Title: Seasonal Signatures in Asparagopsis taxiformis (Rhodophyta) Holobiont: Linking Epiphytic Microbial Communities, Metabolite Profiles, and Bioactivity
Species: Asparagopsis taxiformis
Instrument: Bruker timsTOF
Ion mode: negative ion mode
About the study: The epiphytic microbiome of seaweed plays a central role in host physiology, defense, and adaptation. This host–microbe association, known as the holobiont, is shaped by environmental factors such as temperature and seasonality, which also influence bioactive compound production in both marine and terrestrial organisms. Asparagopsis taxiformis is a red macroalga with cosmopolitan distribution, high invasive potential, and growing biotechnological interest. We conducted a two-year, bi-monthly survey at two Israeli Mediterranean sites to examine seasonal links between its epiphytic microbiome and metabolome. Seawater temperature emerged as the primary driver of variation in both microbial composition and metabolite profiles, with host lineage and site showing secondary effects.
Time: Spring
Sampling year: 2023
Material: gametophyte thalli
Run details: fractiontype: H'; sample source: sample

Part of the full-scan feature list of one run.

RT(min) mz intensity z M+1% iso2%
10.14 832.322 3.5e3 1 49 -
10.14 626.270 2.7e3 - - -
10.14 124.924 2.5e3 - - -
10.14 811.356 2.2e3 - - -
10.14 716.514 2.2e3 - - -
10.14 239.060 2.2e3 - - -
10.17 528.426 2.3e3 - - -
10.17 583.881 2.2e3 - - -
10.17 596.385 1.1e3 - - -
10.21 328.285 3.2e3 - - -
10.21 734.308 2.5e3 - - -
10.21 564.403 1.9e3 - - -
10.24 316.739 1.8e3 - - -
10.24 236.916 1.1e3 - - -
10.27 441.262 3.8e3 1 33 -
10.27 818.308 2.4e3 - - -
10.27 989.368 2.4e3 - - -
10.27 722.504 1.4e3 - - -
10.30 696.523 3.3e3 - - -
10.30 171.103 1.5e3 - - -
10.33 603.466 3.7e3 - - -
10.33 804.497 1.7e3 - - -
10.33 294.179 1.2e3 - - -
10.36 489.380 1.6e3 - - -
10.36 367.262 1.6e3 - - -
10.39 395.389 2.8e3 - - -
10.39 391.021 2.6e3 - - -
10.39 847.559 2.5e3 - - -
10.39 678.277 2.0e3 - - -
10.39 556.303 1.7e3 - - -
10.43 525.310 3.7e3 - - -
10.43 616.461 3.3e3 - - -
10.43 332.296 3.2e3 - - -
10.43 677.279 1.9e3 - - -
10.43 397.332 1.6e3 - - -
10.43 759.442 1.3e3 - - -
10.43 666.305 1.1e3 - - -
10.46 931.454 3.0e3 - - -
10.46 724.456 2.8e3 - - -
10.46 480.307 1.3e3 - - -
10.49 805.465 3.6e3 - - -
10.49 739.467 2.4e3 - - -
10.49 770.489 1.8e3 - - -
10.49 556.267 1.5e3 - - -
10.49 277.182 1.3e3 - - -
10.52 619.422 4.0e3 - - -
10.52 230.831 1.8e3 - - -
10.52 406.288 1.3e3 - - -
10.55 736.288 2.9e3 - - -
10.55 827.509 2.9e3 - - -
10.55 344.280 2.3e3 - - -
10.55 648.312 1.8e3 - - -
10.58 664.489 4.1e3 1 61 -
10.58 365.265 3.5e3 - - -
10.58 669.409 2.6e3 - - -
10.58 383.175 2.2e3 - - -
10.58 695.472 2.0e3 - - -
10.58 687.489 1.9e3 - - -
10.58 755.449 1.5e3 - - -
10.58 103.004 1.4e3 - - -
10.58 419.302 1.3e3 - - -
10.61 805.508 3.5e3 1 57 -
10.61 864.518 2.4e3 - - -
10.61 791.495 2.2e3 - - -
10.61 199.170 1.9e3 - - -
10.61 779.582 1.1e3 - - -
10.65 328.286 3.9e3 - - -
10.65 734.308 3.1e3 - - -
10.65 582.358 2.0e3 - - -
10.65 607.455 1.9e3 - - -
10.65 680.278 1.7e3 - - -
10.68 403.325 3.8e3 1 29 -
10.68 701.402 2.5e3 - - -
10.71 769.545 3.9e3 1 51 -
10.71 773.458 3.7e3 1 50 -
10.71 282.281 3.0e3 - - -
10.71 409.311 2.7e3 - - -
10.71 746.346 2.2e3 - - -
10.71 645.512 1.9e3 - - -
10.71 196.910 1.7e3 - - -
10.71 487.364 1.4e3 - - -
10.71 277.182 1.3e3 - - -
10.71 823.546 1.1e3 - - -
10.74 679.275 3.3e3 - - -
10.74 935.409 3.1e3 - - -
10.74 751.536 2.0e3 - - -
10.74 725.454 1.7e3 - - -
10.74 609.438 1.5e3 - - -
10.74 421.149 1.5e3 - - -
10.74 129.056 1.4e3 - - -
10.74 751.455 1.4e3 - - -
10.77 531.373 1.9e3 - - -
10.77 585.360 1.9e3 - - -
10.77 735.439 1.6e3 - - -
10.77 774.634 1.5e3 - - -
10.77 542.442 1.4e3 - - -
10.80 907.459 3.1e3 - - -
10.80 537.396 2.7e3 - - -
10.80 905.460 2.6e3 - - -
10.80 616.461 1.9e3 - - -
10.80 553.311 1.6e3 - - -
10.83 737.469 4.1e3 1 65 -
10.83 569.328 3.0e3 1 50 64
10.83 723.497 2.7e3 1 48 -
10.83 729.431 2.3e3 - - -
10.83 644.575 2.1e3 - - -
10.83 425.185 2.1e3 - - -
10.83 502.419 1.6e3 - - -
10.86 172.958 3.6e3 - - -
10.86 719.550 3.3e3 1 51 -
10.86 357.319 3.2e3 - - -
10.86 365.218 2.9e3 - - -
10.86 773.632 2.3e3 - - -
10.86 755.528 2.3e3 1 60 -
10.86 718.611 2.2e3 - - -
10.86 719.043 2.0e3 - - -
10.86 1211.751 1.8e3 1 83 -
10.86 320.999 1.8e3 - - -
10.86 719.709 1.7e3 - - -
10.86 765.554 1.7e3 - - -
10.86 720.018 1.7e3 - - -
10.86 719.810 1.6e3 - - -
10.86 718.794 1.5e3 - - -
10.86 719.832 1.4e3 - - -
10.86 718.529 1.4e3 - - -
10.86 719.438 1.4e3 - - -
10.86 236.106 1.3e3 - - -
10.86 174.077 1.3e3 - - -
10.90 561.438 3.9e3 - - -
10.90 791.348 3.3e3 - - -
10.90 793.347 3.3e3 - - -
10.90 875.590 2.5e3 - - -
10.90 363.185 2.5e3 - - -
10.90 621.481 2.3e3 - - -
10.90 515.281 2.2e3 - - -
10.90 963.444 2.1e3 - - -
10.90 718.580 2.0e3 - - -
10.90 657.413 2.0e3 - - -
10.90 719.000 1.8e3 - - -
10.90 657.334 1.5e3 - - -
10.90 953.416 1.5e3 - - -
10.90 606.447 1.4e3 - - -
10.90 421.280 1.4e3 - - -
10.90 955.413 1.3e3 - - -
10.90 720.060 1.3e3 2 126 -
10.93 299.045 3.2e3 - - -
10.93 702.545 3.0e3 - - -
10.93 817.508 3.0e3 - - -
10.93 977.460 2.8e3 1 56 53
10.93 787.556 2.5e3 - - -
10.93 237.099 2.2e3 - - -
10.93 669.603 2.2e3 - - -
10.93 343.267 2.1e3 - - -
10.93 749.541 1.9e3 - - -
10.93 569.282 1.8e3 - - -
10.93 718.570 1.8e3 3 103 -
10.93 555.309 1.7e3 - - -
10.93 691.519 1.5e3 - - -
10.93 433.263 1.5e3 - - -
10.93 469.286 1.4e3 - - -
10.93 446.240 1.4e3 - - -
10.93 757.427 1.2e3 - - -
10.93 680.449 1.1e3 - - -
10.96 170.845 4.1e3 - - -
10.96 539.326 3.6e3 1 43 -
10.96 284.261 2.9e3 - - -
10.96 485.271 2.4e3 - - -
10.96 731.439 2.4e3 1 59 -
10.96 755.566 2.2e3 - - -
10.96 230.831 1.7e3 - - -
10.96 127.001 1.6e3 - - -
10.96 755.425 1.6e3 - - -
10.96 779.573 1.4e3 - - -
10.96 933.476 1.3e3 - - -
10.96 487.268 1.3e3 - - -
10.96 757.522 1.3e3 - - -
10.96 677.278 1.2e3 - - -
10.99 479.305 4.0e3 1 36 -
10.99 527.447 3.1e3 - - -
10.99 709.489 2.9e3 - - -
10.99 845.636 2.7e3 1 72 -
10.99 367.162 2.7e3 - - -
10.99 562.441 2.3e3 - - -
10.99 211.922 1.7e3 - - -
10.99 680.277 1.5e3 - - -
10.99 121.030 1.5e3 - - -
10.99 455.271 1.4e3 - - -
10.99 653.357 1.3e3 - - -
11.02 174.841 3.8e3 - - -
11.02 755.495 3.3e3 - - -
11.02 196.843 2.2e3 - - -
11.02 114.949 1.9e3 - - -
11.02 625.399 1.8e3 - - -
11.02 717.572 1.8e3 - - -
11.02 614.358 1.6e3 - - -
11.02 239.093 1.3e3 - - -
11.05 419.151 2.7e3 - - -
11.05 689.503 2.6e3 - - -
11.05 917.459 2.4e3 1 53 -
11.05 731.628 2.0e3 - - -
